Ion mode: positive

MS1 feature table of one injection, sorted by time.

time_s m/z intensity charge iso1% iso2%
297 581.106 5.7e1 - - -
297 373.104 2.1e1 - - -
297 719.136 2.0e1 - - -
298 579.127 6.5e1 - - -
298 495.102 4.8e1 - - -
298 582.125 2.0e1 - - -
298 182.187 6.0e1 - - -
298 401.127 2.2e1 - - -
299 624.232 4.5e1 1 42 -
300 186.954 3.5e1 - - -
300 115.967 2.2e1 - - -
300 515.137 5.1e1 - - -
301 510.200 5.2e1 - - -
301 158.003 3.3e1 - - -
301 193.085 1.7e1 - - -
301 649.198 1.7e1 - - -
301 569.272 8.2e1 - - -
301 494.110 1.8e1 - - -
302 493.099 4.9e1 - - -
302 738.049 3.3e1 1 41 -
302 733.059 1.7e1 - - -
302 371.183 6.6e1 - - -
302 661.125 4.1e1 - - -
303 701.121 3.2e1 - - -
304 595.128 7.5e1 - - -
304 128.953 4.0e1 - - -
304 102.019 1.9e1 - - -
304 596.246 2.2e1 - - -
305 130.969 5.0e1 - - -
306 130.010 1.9e1 - - -
306 110.022 1.8e1 - - -
306 470.226 2.7e1 - - -
307 627.141 5.2e1 - - -
307 425.174 2.5e1 - - -
307 594.220 5.6e1 - - -
307 839.337 1.4e1 - - -
308 552.218 7.3e1 - - -
308 551.131 5.0e1 - - -
308 141.960 3.1e1 - - -
308 112.019 1.8e1 - - -
309 393.179 6.3e1 - - -
309 112.964 1.5e1 - - -
310 640.138 4.5e1 - - -
311 788.140 1.7e1 - - -
311 538.202 1.5e1 - - -
312 504.155 2.0e1 - - -
313 315.223 4.0e1 - - -
313 357.116 5.4e1 - - -
313 550.206 4.9e1 - - -
313 341.112 2.3e1 - - -
314 401.135 5.3e1 - - -
314 393.161 2.0e1 - - -
314 796.229 3.8e1 - - -
315 130.971 4.4e1 - - -
315 123.042 3.6e1 - - -
315 158.004 3.1e1 - - -
315 743.200 2.2e1 - - -
316 149.022 3.6e1 - - -
316 128.953 3.6e1 - - -
316 892.115 2.2e1 - - -
316 391.175 1.5e1 - - -
317 588.040 7.6e1 1 36 -
317 1040.094 3.8e1 - - -
317 593.008 2.0e1 - - -
318 1041.074 4.0e1 - - -
318 1017.156 2.4e1 - - -
318 592.013 6.8e1 - - -
318 1531.142 5.3e1 - - -
318 1530.162 5.0e1 - - -
318 469.021 4.2e1 - - -
318 1042.123 1.5e1 - - -
319 955.163 6.6e1 - - -
319 1007.164 3.4e1 - - -
319 830.096 2.8e1 - - -
319 689.159 2.6e1 - - -
319 415.131 2.5e1 - - -
319 523.203 2.3e1 - - -
319 209.079 2.0e1 - - -
319 111.989 1.6e1 - - -
320 845.143 6.8e1 - - -
320 507.074 4.6e1 - - -
320 352.071 2.9e1 - - -
321 130.970 5.1e1 - - -
321 141.965 3.7e1 - - -
321 351.052 4.9e1 - - -
321 149.134 4.4e1 - - -
322 993.202 4.1e1 - - -
322 801.150 3.0e1 - - -
322 266.048 3.3e1 - - -
322 112.017 2.1e1 - - -
322 102.018 1.6e1 - - -
324 837.222 3.1e1 - - -
325 520.192 5.6e1 - - -
326 110.019 1.7e1 - - -
327 102.018 2.1e1 - - -
327 776.161 2.0e1 - - -
328 803.198 2.4e1 - - -
328 110.022 1.6e1 - - -
328 283.142 3.8e1 - - -
328 492.089 2.4e1 - - -
329 392.228 5.1e1 - - -
329 741.147 3.6e1 - - -
329 175.147 7.4e1 - - -
329 441.182 5.3e1 - - -
329 269.160 2.7e1 - - -
330 158.002 4.4e1 - - -
330 141.964 3.7e1 - - -
331 130.968 4.1e1 - - -
331 655.127 2.2e1 - - -
331 495.115 6.0e1 - - -
331 829.137 3.0e1 - - -
331 1181.224 2.3e1 - - -
332 714.142 4.3e1 - - -
332 711.127 3.7e1 - - -
332 775.107 3.1e1 - - -
332 736.170 2.5e1 - - -
332 177.057 1.8e1 - - -
333 111.985 2.0e1 - - -
334 835.190 6.8e1 - - -
334 592.160 3.9e1 - - -
334 597.119 2.6e1 - - -
334 285.158 2.1e1 - - -
334 299.222 1.5e1 - - -
334 317.233 4.1e1 - - -
335 596.253 1.6e1 - - -
335 271.182 3.7e1 - - -
336 515.113 2.0e1 - - -
336 110.023 1.6e1 - - -
336 158.006 3.1e1 - - -
336 112.019 1.7e1 - - -
336 568.086 1.6e1 - - -
336 234.984 1.6e1 - - -
337 111.988 2.0e1 - - -
337 741.161 3.2e1 - - -
337 745.171 2.0e1 - - -
337 102.017 1.7e1 - - -
338 112.024 2.0e1 - - -
339 519.215 2.3e1 - - -
339 997.195 2.1e1 - - -
340 599.266 6.2e1 1 54 -
340 128.957 3.8e1 - - -
340 429.091 2.3e1 - - -
340 769.135 2.2e1 - - -
340 771.176 6.2e1 - - -
341 110.020 1.9e1 - - -
341 767.239 1.4e1 - - -
341 405.103 7.5e1 - - -
341 130.968 4.5e1 - - -
342 568.133 7.7e1 - - -
342 741.138 5.2e1 - - -
342 158.003 3.5e1 - - -
342 569.145 2.4e1 - - -
342 177.055 1.5e1 - - -
342 791.199 2.1e1 - - -
342 130.010 1.7e1 - - -
342 491.079 1.5e1 - - -
342 537.196 1.4e1 - - -
343 515.216 4.4e1 - - -
343 431.171 1.8e1 - - -
343 493.105 5.5e1 - - -
345 128.955 5.6e1 - - -
346 330.059 2.8e1 - - -
346 461.170 2.6e1 - - -
347 926.316 1.4e1 - - -
347 331.063 7.5e1 - - -
347 671.158 1.8e1 - - -
348 112.021 1.6e1 - - -
349 613.264 2.3e1 - - -
349 1054.909 2.0e1 - - -
349 1127.312 1.8e1 - - -
350 219.097 5.7e1 - - -
350 1211.456 1.5e1 - - -
350 1316.868 1.4e1 - - -
351 1547.066 2.6e1 - - -
351 115.967 1.8e1 - - -
351 113.968 6.4e1 - - -
351 141.962 3.8e1 - - -
352 1357.481 1.5e1 - - -
354 139.041 7.6e1 - - -
354 121.030 4.4e1 - - -
354 233.980 3.4e1 - - -
354 171.147 2.7e1 - - -
355 232.975 1.6e1 - - -
356 1285.904 3.9e1 - - -
356 1466.120 3.6e1 - - -
357 115.970 1.4e1 - - -
357 1281.859 2.1e1 - - -
358 1028.723 1.4e1 - - -
358 741.158 2.2e1 - - -
358 112.021 1.9e1 - - -
358 169.976 1.7e1 - - -
360 211.129 8.0e1 - - -
362 469.084 7.7e1 - - -
362 233.079 1.4e1 - - -
363 631.113 6.0e1 - - -
363 111.984 2.0e1 - - -
363 599.085 4.1e1 - - -
364 353.070 3.7e1 - - -
364 775.142 8.1e1 - - -
365 660.142 5.1e1 - - -
365 331.065 5.1e1 - - -
365 827.195 2.8e1 - - -
365 528.112 2.4e1 - - -
365 719.160 1.7e1 - - -
365 110.021 1.6e1 - - -
365 822.239 1.4e1 - - -
366 761.127 3.0e1 - - -
367 115.967 1.6e1 - - -
367 829.211 2.8e1 - - -
368 711.141 4.1e1 - - -
368 509.111 2.2e1 - - -
368 817.163 2.5e1 - - -
369 141.959 3.2e1 - - -
369 141.964 3.8e1 - - -
369 112.962 1.7e1 - - -
371 158.004 4.1e1 - - -
371 102.019 1.7e1 - - -
372 821.127 1.4e1 - - -
372 156.967 1.4e1 - - -
373 112.019 2.3e1 - - -
373 477.108 1.5e1 - - -
373 801.172 3.3e1 - - -
373 802.164 2.0e1 - - -
374 643.120 3.2e1 - - -
374 797.199 2.3e1 - - -
374 479.101 2.0e1 - - -
374 115.968 1.8e1 - - -
374 130.013 1.4e1 - - -
375 130.970 5.7e1 - - -
375 110.025 2.0e1 - - -
376 509.109 6.2e1 - - -
376 331.068 5.3e1 - - -
377 510.106 2.1e1 - - -
378 197.149 4.8e1 - - -
378 161.130 4.7e1 - - -
379 847.175 2.7e1 - - -
380 179.139 7.3e1 - - -
380 714.240 5.1e1 1 52 -
380 683.309 4.1e1 - - -
380 612.121 2.3e1 - - -
380 807.291 2.1e1 - - -
380 463.277 3.3e1 - - -
381 102.021 1.4e1 - - -
383 479.119 2.0e1 - - -
384 778.165 7.8e1 1 65 25
384 810.206 7.1e1 1 57 -
384 1575.361 4.4e1 - - -
384 759.143 1.5e1 - - -
384 874.101 7.9e1 - - -
384 817.132 7.0e1 - - -
384 255.203 6.0e1 - - -
384 806.125 5.2e1 - - -
384 177.055 4.5e1 - - -
384 760.151 4.0e1 - - -
384 1539.316 3.8e1 - - -
384 743.142 3.1e1 1 55 -
384 417.052 3.0e1 - - -
384 1610.200 2.0e1 - - -
385 281.215 4.9e1 - - -
385 110.019 1.9e1 - - -
385 973.283 1.8e1 - - -
386 195.134 4.2e1 - - -
387 111.986 2.3e1 - - -
387 775.128 1.6e1 - - -
389 405.090 3.2e1 - - -
389 186.950 3.5e1 - - -
389 166.088 2.2e1 - - -
389 115.967 2.1e1 - - -
390 130.011 1.7e1 - - -
392 186.957 4.4e1 - - -
394 145.934 1.9e1 - - -
395 111.987 1.8e1 - - -
395 110.024 1.8e1 - - -
395 169.973 1.6e1 - - -
396 764.349 2.7e1 - - -
396 729.310 2.1e1 - - -
397 141.962 4.2e1 - - -
397 315.219 7.1e1 - - -
397 549.270 6.5e1 - - -
397 513.263 2.6e1 - - -
398 567.274 4.1e1 - - -
398 801.226 2.4e1 - - -
398 301.243 2.4e1 - - -
401 111.985 1.8e1 - - -
401 130.009 2.0e1 - - -
402 156.966 1.6e1 - - -
404 803.176 4.2e1 - - -
404 317.238 2.5e1 - - -
404 866.199 2.2e1 - - -
404 844.163 1.6e1 - - -
405 557.127 6.7e1 - - -
405 821.171 4.1e1 - - -
406 169.977 1.6e1 - - -
406 838.213 3.0e1 - - -
407 110.022 2.2e1 - - -
407 115.969 1.7e1 - - -
408 128.954 5.6e1 - - -
408 285.162 2.3e1 - - -
410 186.955 4.1e1 - - -
410 791.164 2.3e1 1 52 -
411 130.969 6.5e1 - - -
411 111.988 2.4e1 - - -
412 182.979 1.5e1 - - -
414 100.512 1.9e1 - - -
414 112.960 1.4e1 - - -
415 141.961 3.8e1 - - -
417 128.956 5.1e1 - - -
417 415.131 3.5e1 - - -
418 102.017 1.4e1 - - -
419 869.163 1.7e1 - - -
420 112.021 2.8e1 - - -
420 616.253 2.6e1 - - -
420 273.172 2.2e1 - - -
420 159.966 1.5e1 - - -
420 557.127 6.0e1 - - -
420 631.092 2.9e1 - - -
420 822.166 2.1e1 - - -
421 498.112 2.9e1 - - -
421 111.989 1.9e1 - - -
422 111.022 7.1e1 - - -
422 141.960 3.5e1 - - -
423 186.950 3.0e1 - - -
423 479.097 1.4e1 - - -
425 186.954 3.8e1 - - -
425 429.979 2.1e1 - - -
425 715.005 1.9e1 - - -
425 645.246 1.9e1 - - -
426 549.100 4.5e1 - - -
426 100.510 1.4e1 - - -
427 112.019 2.8e1 - - -
428 1544.327 1.9e1 - - -
428 111.989 1.8e1 - - -
428 374.268 6.7e1 - - -
428 110.019 1.6e1 - - -
429 621.382 6.2e1 - - -
429 167.142 3.3e1 - - -
429 559.222 3.2e1 - - -
429 335.157 1.5e1 - - -
429 487.307 8.3e1 - - -
429 367.165 8.2e1 - - -
429 603.380 7.9e1 - - -
429 213.143 7.5e1 - - -
429 708.316 7.1e1 - - -
429 177.125 6.5e1 - - -
429 346.242 6.4e1 - - -
429 135.120 5.9e1 - - -
429 360.257 5.5e1 - - -
429 133.103 4.9e1 - - -
429 1091.406 3.4e1 - - -
429 387.128 3.1e1 - - -
429 363.147 2.4e1 - - -
429 764.230 2.0e1 - - -
429 399.179 1.4e1 - - -
430 311.208 7.6e1 - - -
430 235.162 6.4e1 - - -
430 159.116 6.0e1 - - -
430 716.312 5.7e1 - - -
430 692.304 3.7e1 - - -
430 594.228 3.5e1 - - -
430 695.337 3.2e1 - - -
430 171.103 2.6e1 - - -
430 107.089 1.7e1 - - -
430 384.138 3.9e1 - - -
430 265.204 2.4e1 - - -
430 283.105 2.0e1 - - -
431 281.091 2.8e1 - - -
432 557.125 6.3e1 - - -
432 497.108 8.4e1 1 35 -
433 139.984 1.8e1 - - -
433 110.025 1.4e1 - - -
434 661.229 3.6e1 - - -
435 616.254 3.8e1 - - -
435 141.961 3.4e1 - - -
436 113.968 6.3e1 - - -
436 1461.292 2.0e1 - - -
436 115.970 1.8e1 - - -
436 102.022 1.5e1 - - -
437 659.095 3.2e1 - - -
438 128.954 5.6e1 - - -
438 158.004 3.3e1 - - -
439 110.023 2.6e1 - - -
440 130.009 1.5e1 - - -
440 158.001 3.2e1 - - -
441 130.970 6.2e1 - - -
441 186.954 4.3e1 - - -
442 130.013 2.4e1 - - -
443 226.172 5.0e1 - - -
443 102.019 1.8e1 - - -
444 231.041 4.1e1 - - -
444 401.157 8.1e1 - - -
444 396.202 7.5e1 - - -
444 473.104 4.7e1 - - -
444 432.086 4.1e1 - - -
444 127.043 2.3e1 - - -
445 130.011 2.1e1 - - -
446 186.957 4.2e1 - - -
447 115.968 2.1e1 - - -
447 269.164 1.7e1 - - -
447 110.023 2.6e1 - - -
447 1464.092 1.5e1 - - -
